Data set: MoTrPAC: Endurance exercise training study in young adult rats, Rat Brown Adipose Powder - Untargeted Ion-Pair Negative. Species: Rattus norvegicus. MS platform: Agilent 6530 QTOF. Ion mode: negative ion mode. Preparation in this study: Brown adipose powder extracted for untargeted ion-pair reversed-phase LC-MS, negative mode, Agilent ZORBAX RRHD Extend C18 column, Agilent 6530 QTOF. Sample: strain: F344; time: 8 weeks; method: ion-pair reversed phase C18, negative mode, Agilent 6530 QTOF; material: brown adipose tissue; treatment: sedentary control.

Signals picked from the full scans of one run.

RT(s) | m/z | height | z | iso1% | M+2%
439 | 985.152 | 1.9e4 | 1 | 38 | 13
440 | 146.967 | 3.7e4 | - | - | -
440 | 1007.135 | 1.5e4 | 1 | 34 | 12
441 | 322.045 | 5.9e4 | 1 | 12 | -
445 | 116.929 | 2.0e4 | - | - | -
447 | 423.000 | 1.9e4 | 1 | 15 | -
447 | 505.001 | 1.3e4 | - | - | -
451 | 103.005 | 1.2e4 | - | - | -
452 | 229.013 | 1.9e4 | - | - | -
452 | 355.005 | 1.4e4 | - | - | -
453 | 350.110 | 1.9e4 | 1 | 19 | -
458 | 59.015 | 1.3e4 | - | - | -
459 | 214.182 | 1.9e4 | 1 | 14 | -
459 | 387.026 | 1.1e4 | - | - | -
460 | 146.967 | 3.6e4 | - | - | -
461 | 141.018 | 2.4e4 | - | - | -
462 | 217.004 | 4.0e4 | - | - | -
462 | 130.945 | 2.6e4 | - | - | -
462 | 381.010 | 2.0e4 | 1 | 16 | -
462 | 505.001 | 1.3e4 | 1 | 20 | -
463 | 299.007 | 2.3e4 | 1 | 11 | -
463 | 234.977 | 1.5e4 | - | - | -
463 | 340.996 | 1.3e4 | 1 | 12 | -
463 | 463.013 | 1.2e4 | - | - | -
463 | 305.024 | 1.1e4 | - | - | -
464 | 303.033 | 1.7e4 | 1 | 12 | -
464 | 325.015 | 1.5e4 | 1 | 13 | -
467 | 259.023 | 1.1e4 | - | - | -
468 | 61.990 | 1.9e4 | - | - | -
473 | 493.026 | 3.7e4 | 1 | 13 | 7
474 | 323.029 | 4.5e5 | 1 | 11 | 3
474 | 647.065 | 2.7e5 | 1 | 23 | 7
474 | 408.007 | 7.3e4 | 1 | 11 | -
474 | 669.047 | 4.7e4 | 1 | 20 | 6
474 | 345.011 | 4.4e4 | 1 | 12 | -
474 | 971.100 | 3.6e4 | 1 | 38 | 12
474 | 993.082 | 2.4e4 | 1 | 34 | 13
474 | 422.955 | 1.8e4 | - | - | -
474 | 420.999 | 1.6e4 | 1 | 15 | -
474 | 405.032 | 1.4e4 | 1 | 15 | -
474 | 427.014 | 1.1e4 | 1 | 17 | -
475 | 1015.064 | 1.3e4 | 1 | 35 | 15
475 | 754.024 | 1.1e4 | 1 | 25 | 8
480 | 671.030 | 1.6e4 | 1 | 30 | 10
481 | 686.039 | 2.1e4 | 1 | 23 | 6
482 | 362.026 | 2.9e5 | 1 | 13 | 2
482 | 347.016 | 1.6e5 | 1 | 13 | 3
482 | 725.058 | 1.4e5 | 1 | 28 | 7
482 | 710.048 | 1.3e5 | 1 | 27 | 6
482 | 1073.080 | 4.2e4 | 1 | 36 | 13
482 | 695.038 | 3.4e4 | 1 | 24 | 7
482 | 1088.089 | 3.2e4 | 1 | 40 | 12
482 | 747.038 | 3.1e4 | 1 | 26 | 8
482 | 446.997 | 2.5e4 | 1 | 17 | 7
482 | 1095.060 | 2.2e4 | 1 | 45 | 18
482 | 732.028 | 2.0e4 | 1 | 24 | 9
482 | 1058.070 | 1.7e4 | 1 | 39 | 11
482 | 348.062 | 1.5e4 | - | - | -
482 | 384.006 | 1.5e4 | 1 | 15 | -
482 | 431.988 | 1.1e4 | - | - | -
483 | 1110.070 | 1.7e4 | 1 | 52 | 20
487 | 146.966 | 1.8e4 | - | - | -
507 | 335.065 | 1.8e4 | 1 | 12 | -
512 | 431.034 | 9.0e4 | - | - | -
512 | 428.059 | 6.0e4 | 1 | 16 | 4
512 | 708.138 | 2.4e4 | - | - | -
512 | 444.029 | 1.4e4 | 1 | 17 | -
512 | 1055.201 | 1.3e4 | - | - | -
512 | 361.075 | 1.2e4 | - | - | -
513 | 693.120 | 1.8e6 | 1 | 26 | 6
513 | 346.057 | 1.8e6 | 1 | 13 | 2
513 | 1040.184 | 6.7e5 | 1 | 40 | 12
513 | 565.167 | 1.5e5 | 1 | 24 | 5
513 | 1062.164 | 1.3e5 | 1 | 39 | 12
513 | 715.101 | 1.1e5 | 1 | 27 | 7
513 | 445.982 | 8.6e4 | 1 | 27 | 7
513 | 409.052 | 5.9e4 | 1 | 14 | 3
513 | 587.149 | 1.8e4 | 1 | 24 | -
513 | 1078.134 | 1.4e4 | 1 | 48 | 21
514 | 218.104 | 5.6e4 | 1 | 12 | -
514 | 281.099 | 3.5e4 | 1 | 11 | -
514 | 437.215 | 3.1e4 | 1 | 20 | 5
514 | 61.989 | 2.9e4 | - | - | -
514 | 1084.146 | 2.9e4 | 1 | 40 | 15
514 | 318.029 | 2.5e4 | 1 | 25 | -
514 | 303.081 | 1.5e4 | 1 | 12 | -
515 | 432.037 | 1.2e4 | - | - | -
516 | 800.078 | 1.5e4 | 1 | 31 | 10
520 | 309.113 | 4.8e4 | 1 | 15 | 5
521 | 146.966 | 1.5e4 | - | - | -
543 | 634.129 | 3.9e4 | 1 | 48 | -
543 | 655.108 | 2.2e4 | - | - | -
543 | 649.094 | 1.6e4 | 1 | 30 | 21
543 | 958.207 | 1.5e4 | 1 | 49 | 27
544 | 711.069 | 1.2e4 | 1 | 42 | 35
545 | 611.145 | 2.3e6 | 1 | 27 | 13
546 | 633.127 | 1.4e5 | - | - | -
548 | 554.123 | 9.8e4 | 1 | 23 | 13
548 | 395.088 | 1.3e4 | 1 | 11 | -
548 | 661.127 | 1.3e4 | 1 | 29 | 22
549 | 576.105 | 1.1e4 | 1 | 19 | 10
551 | 257.028 | 1.4e4 | 1 | 12 | -
553 | 822.180 | 1.9e4 | 1 | 32 | -
555 | 632.101 | 6.4e4 | - | - | -
555 | 421.065 | 5.9e4 | 1 | 12 | 5
555 | 843.137 | 3.8e4 | - | - | -
555 | 865.118 | 2.8e4 | 1 | 28 | 7
555 | 210.029 | 2.3e4 | 1 | 7 | -
555 | 1054.172 | 1.8e4 | - | - | -
555 | 443.047 | 1.8e4 | 1 | 11 | -
555 | 629.136 | 1.3e4 | 1 | 26 | 6
555 | 289.995 | 1.3e4 | - | - | -
555 | 633.114 | 1.2e4 | 1 | 29 | -
555 | 501.031 | 1.1e4 | 1 | 9 | -
556 | 654.083 | 2.8e4 | 1 | 17 | 5
556 | 78.960 | 1.9e4 | - | - | -
556 | 1076.154 | 1.8e4 | 1 | 33 | 12
556 | 676.064 | 1.1e4 | 1 | 15 | -
557 | 399.046 | 1.2e4 | 1 | 14 | -
559 | 846.157 | 1.1e4 | 1 | 36 | 15
560 | 613.141 | 2.3e5 | 1 | 26 | 7
560 | 698.118 | 2.0e4 | 1 | 22 | 10
562 | 604.071 | 8.4e4 | 1 | 22 | -
562 | 643.118 | 1.5e4 | 1 | 28 | 17
563 | 565.048 | 4.1e5 | 1 | 17 | 5
563 | 587.030 | 4.1e4 | 1 | 20 | 4
563 | 1131.101 | 1.7e4 | 1 | 38 | -
563 | 1153.083 | 1.1e4 | 1 | 39 | 13
565 | 606.075 | 1.8e6 | 1 | 20 | 5
565 | 1172.128 | 7.7e4 | 1 | 40 | 15
565 | 1194.109 | 3.6e4 | 1 | 41 | 16
566 | 628.056 | 1.3e5 | 1 | 19 | 5
566 | 713.034 | 2.4e4 | 1 | 19 | 7
566 | 691.051 | 1.3e4 | 1 | 22 | 8
569 | 535.037 | 2.9e4 | 1 | 16 | 5
569 | 386.034 | 2.6e4 | 1 | 15 | 11
573 | 146.966 | 1.8e4 | - | - | -
574 | 588.075 | 5.6e4 | 1 | 21 | 6
576 | 618.086 | 2.0e4 | 1 | 24 | 8
580 | 558.066 | 5.3e5 | 1 | 19 | 5
580 | 643.042 | 4.6e4 | 1 | 21 | 6
580 | 1117.137 | 4.5e4 | 1 | 41 | 16
580 | 1139.118 | 3.6e4 | 1 | 41 | 14
580 | 580.047 | 2.7e4 | 1 | 23 | 6
580 | 1161.100 | 2.1e4 | 1 | 34 | 14
580 | 665.024 | 1.8e4 | 1 | 17 | -
581 | 665.066 | 2.1e4 | 1 | 24 | 11
582 | 590.091 | 1.2e4 | 1 | 20 | 6
582 | 788.069 | 1.1e4 | 1 | 27 | 12
584 | 442.018 | 1.4e4 | 1 | 14 | -
585 | 402.995 | 2.2e4 | 1 | 11 | -
587 | 742.068 | 1.3e5 | 1 | 29 | 7
587 | 357.090 | 2.3e4 | 1 | 16 | 6
587 | 827.045 | 1.2e4 | 1 | 28 | 10
588 | 982.990 | 4.7e5 | 1 | 20 | 4
588 | 980.015 | 2.3e5 | 1 | 24 | 5
588 | 620.020 | 1.4e4 | 1 | 19 | 10
588 | 862.017 | 1.3e4 | - | - | -
589 | 840.035 | 5.1e4 | 1 | 26 | 14
589 | 96.961 | 1.5e4 | - | - | -
589 | 959.983 | 1.2e4 | - | - | -
590 | 882.034 | 1.8e4 | 1 | 31 | 17
591 | 762.085 | 7.1e4 | 1 | 27 | -
591 | 784.067 | 4.9e4 | 1 | 26 | 12
592 | 664.118 | 1.6e6 | 1 | 26 | 6
593 | 686.100 | 1.0e5 | 1 | 26 | 7
595 | 1091.147 | 7.7e4 | 1 | 42 | 13
595 | 1113.128 | 3.9e4 | 1 | 36 | 13
595 | 542.070 | 2.5e4 | 1 | 16 | 6
595 | 1135.110 | 1.1e4 | 1 | 35 | 15
596 | 426.023 | 2.8e5 | 1 | 14 | 3
596 | 572.080 | 1.5e5 | 1 | 19 | 5
596 | 853.052 | 5.1e4 | 1 | 29 | 7
596 | 448.004 | 1.7e4 | 1 | 11 | -
596 | 999.109 | 1.6e4 | 1 | 33 | 10
597 | 511.000 | 3.3e4 | 1 | 13 | 5
597 | 875.033 | 2.3e4 | 1 | 27 | 8
604 | 662.158 | 1.9e5 | 1 | 26 | 13
604 | 684.140 | 2.8e4 | 1 | 28 | 15
606 | 916.213 | 3.8e4 | 1 | 40 | 23
607 | 938.194 | 1.3e4 | 1 | 36 | 21
612 | 942.248 | 1.3e4 | 1 | 40 | 17
631 | 146.966 | 2.4e4 | - | - | -
633 | 408.130 | 2.7e5 | 1 | 22 | 5
633 | 345.134 | 1.1e5 | 1 | 21 | 3
633 | 691.275 | 9.9e4 | 1 | 41 | 11
633 | 61.989 | 4.6e4 | - | - | -
633 | 445.059 | 3.7e4 | 1 | 32 | 10
633 | 430.112 | 3.4e4 | 1 | 22 | -
633 | 515.089 | 1.6e4 | 1 | 19 | -
633 | 713.257 | 1.5e4 | 1 | 41 | 9
633 | 427.137 | 1.5e4 | 1 | 24 | -
636 | 410.145 | 1.2e4 | 1 | 27 | -
638 | 707.968 | 2.2e4 | 1 | 22 | 9
638 | 792.946 | 1.4e4 | 1 | 20 | 8
639 | 579.028 | 2.8e5 | 1 | 18 | 5
639 | 601.009 | 6.9e4 | 1 | 22 | 6
639 | 622.991 | 2.7e4 | 1 | 18 | 6
639 | 685.987 | 1.7e4 | 1 | 29 | 8
639 | 1181.042 | 1.5e4 | 1 | 35 | 16
